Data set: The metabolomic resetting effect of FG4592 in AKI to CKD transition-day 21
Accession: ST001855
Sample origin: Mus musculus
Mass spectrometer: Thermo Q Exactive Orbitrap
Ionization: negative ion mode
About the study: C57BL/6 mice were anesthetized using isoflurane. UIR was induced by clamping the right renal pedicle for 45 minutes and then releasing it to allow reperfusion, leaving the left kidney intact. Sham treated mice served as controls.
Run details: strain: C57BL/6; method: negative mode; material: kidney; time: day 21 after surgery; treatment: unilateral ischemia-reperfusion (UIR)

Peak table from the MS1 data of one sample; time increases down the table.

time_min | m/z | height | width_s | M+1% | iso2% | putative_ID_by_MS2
0.51 | 181.071 | 5.0e6 | 5 | 7 | 1 | C6H14O6 [M-H]-
0.51 | 130.086 | 2.7e6 | 6 | 7 | - | C6H12NO2-
0.51 | 114.054 | 1.3e6 | 3 | - | - |
0.51 | 164.070 | 1.3e6 | 9 | 9 | - | Phenylalanine, C9H11NO2 [M-H]-
0.51 | 116.070 | 1.3e6 | 8 | 5 | - |
0.51 | 142.086 | 1.0e6 | 3 | - | - |
0.51 | 112.984 | 7.0e5 | 10 | - | - |
0.54 | 82.952 | 7.5e5 | 5 | - | - |
0.59 | 194.905 | 8.3e6 | 33 | - | - |
0.59 | 116.927 | 2.3e6 | 34 | - | - |
0.59 | 111.018 | 2.2e6 | 21 | 5 | - |
0.59 | 134.893 | 1.9e6 | 12 | - | - |
0.59 | 149.046 | 1.2e6 | 19 | - | - | C5H9O5-
0.69 | 135.030 | 1.2e6 | 18 | - | - |
0.72 | 89.023 | 1.4e6 | 10 | - | - |
0.72 | 165.039 | 8.2e5 | 34 | 6 | - |
0.72 | 130.086 | 7.6e5 | 3 | - | - |
0.72 | 272.884 | 1.5e6 | 33 | - | - |
0.72 | 195.905 | 1.3e6 | 33 | - | - |
0.74 | 134.893 | 1.6e6 | 4 | - | - |
0.77 | 130.086 | 7.2e5 | 2 | - | - |
0.78 | 89.023 | 1.6e6 | 2 | - | - |
0.80 | 130.086 | 6.9e5 | 3 | - | - |
0.85 | 89.023 | 1.8e6 | 3 | - | - |
0.85 | 135.030 | 1.4e6 | 7 | - | - |
1.00 | 89.023 | 1.9e6 | 26 | - | - |
1.00 | 103.038 | 1.8e6 | 46 | - | - | C4H7O3-
1.06 | 135.030 | 1.2e6 | 12 | - | - |
1.09 | 320.063 | 1.5e6 | 3 | 11 | 2 | C11H14NO10-
1.16 | 191.019 | 5.1e7 | 6 | 7 | 1 | C6H7O7-
1.16 | 111.007 | 1.3e6 | 6 | 8 | - |
1.16 | 175.024 | 9.8e5 | 6 | 5 | - | Tricarballylic acid, C6H8O6 [M-H]-
1.18 | 133.013 | 1.0e7 | 9 | - | - |
1.18 | 173.008 | 1.6e6 | 6 | 6 | - | C6H5O6-
1.18 | 184.985 | 1.4e6 | 6 | - | - |
1.18 | 282.953 | 7.5e5 | 4 | - | - |
1.20 | 322.078 | 1.3e6 | 6 | - | - |
1.23 | 194.927 | 1.4e7 | 5 | - | - |
1.23 | 115.002 | 4.8e6 | 6 | 5 | - | C4H3O4-
1.23 | 98.954 | 1.2e6 | 6 | - | - |
